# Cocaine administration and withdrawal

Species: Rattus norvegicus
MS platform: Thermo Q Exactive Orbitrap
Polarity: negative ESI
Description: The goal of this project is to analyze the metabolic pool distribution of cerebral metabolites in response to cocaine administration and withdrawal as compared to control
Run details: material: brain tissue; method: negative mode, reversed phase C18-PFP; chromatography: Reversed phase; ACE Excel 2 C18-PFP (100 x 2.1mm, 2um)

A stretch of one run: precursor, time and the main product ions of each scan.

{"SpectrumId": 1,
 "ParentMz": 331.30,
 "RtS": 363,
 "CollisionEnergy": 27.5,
 "peaks": [[313.38, 100], [314.32, 15], [331.34, 3]]}

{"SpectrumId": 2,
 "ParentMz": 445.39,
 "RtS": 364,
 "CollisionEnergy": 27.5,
 "peaks": [[313.24, 100], [415.37, 34], [314.37, 20], [427.36, 13], [416.32, 11], [191.00, 9], [295.19, 5], [428.40, 4], [331.30, 4]]}

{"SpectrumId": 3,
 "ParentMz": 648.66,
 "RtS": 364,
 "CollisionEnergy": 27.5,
 "peaks": [[617.73, 100], [391.46, 70], [365.40, 63], [390.42, 59], [366.37, 38], [615.65, 34], [616.67, 29], [618.64, 27], [364.31, 24], [263.17, 20]]}

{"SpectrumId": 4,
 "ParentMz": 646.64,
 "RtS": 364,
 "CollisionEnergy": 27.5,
 "peaks": [[390.40, 100], [616.66, 79], [365.42, 51], [364.36, 34], [617.73, 33], [614.63, 29], [391.44, 25], [263.13, 21], [406.43, 18], [615.59, 12]]}

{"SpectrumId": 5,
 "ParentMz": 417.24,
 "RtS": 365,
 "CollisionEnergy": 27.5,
 "peaks": [[343.21, 100], [325.24, 40]]}

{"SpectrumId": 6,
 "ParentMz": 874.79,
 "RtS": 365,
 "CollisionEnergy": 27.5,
 "peaks": [[741.64, 100], [742.64, 55], [743.67, 18], [726.66, 6]]}

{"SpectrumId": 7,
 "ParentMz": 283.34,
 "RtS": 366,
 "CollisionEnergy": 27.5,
 "peaks": [[265.18, 100], [174.10, 69], [186.97, 42], [199.14, 35], [283.26, 35], [135.07, 32], [82.98, 20], [189.24, 18], [159.01, 18], [109.03, 17]]}

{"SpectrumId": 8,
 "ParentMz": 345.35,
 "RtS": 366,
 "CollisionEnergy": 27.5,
 "peaks": [[313.38, 100], [314.35, 14], [331.31, 3]]}

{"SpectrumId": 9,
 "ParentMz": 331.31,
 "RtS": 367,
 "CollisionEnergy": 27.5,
 "peaks": [[313.27, 100], [314.28, 16], [331.22, 3]]}

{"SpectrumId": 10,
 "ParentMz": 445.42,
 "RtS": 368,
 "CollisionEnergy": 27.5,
 "peaks": [[313.24, 100], [415.38, 32], [314.33, 21], [427.34, 13], [416.44, 12], [190.95, 11], [295.31, 5], [428.37, 5], [331.21, 4]]}

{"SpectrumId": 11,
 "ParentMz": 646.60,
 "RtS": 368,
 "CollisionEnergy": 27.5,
 "peaks": [[390.37, 100], [616.65, 74], [365.37, 57], [364.37, 35], [617.62, 32], [616.00, 29], [614.67, 29], [391.45, 25], [263.24, 20], [406.39, 16]]}

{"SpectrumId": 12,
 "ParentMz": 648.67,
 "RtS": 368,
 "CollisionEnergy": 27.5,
 "peaks": [[617.71, 100], [390.48, 85], [365.42, 78], [391.46, 66], [616.63, 50], [366.41, 43], [615.65, 31], [618.72, 29], [364.41, 28], [263.32, 23]]}
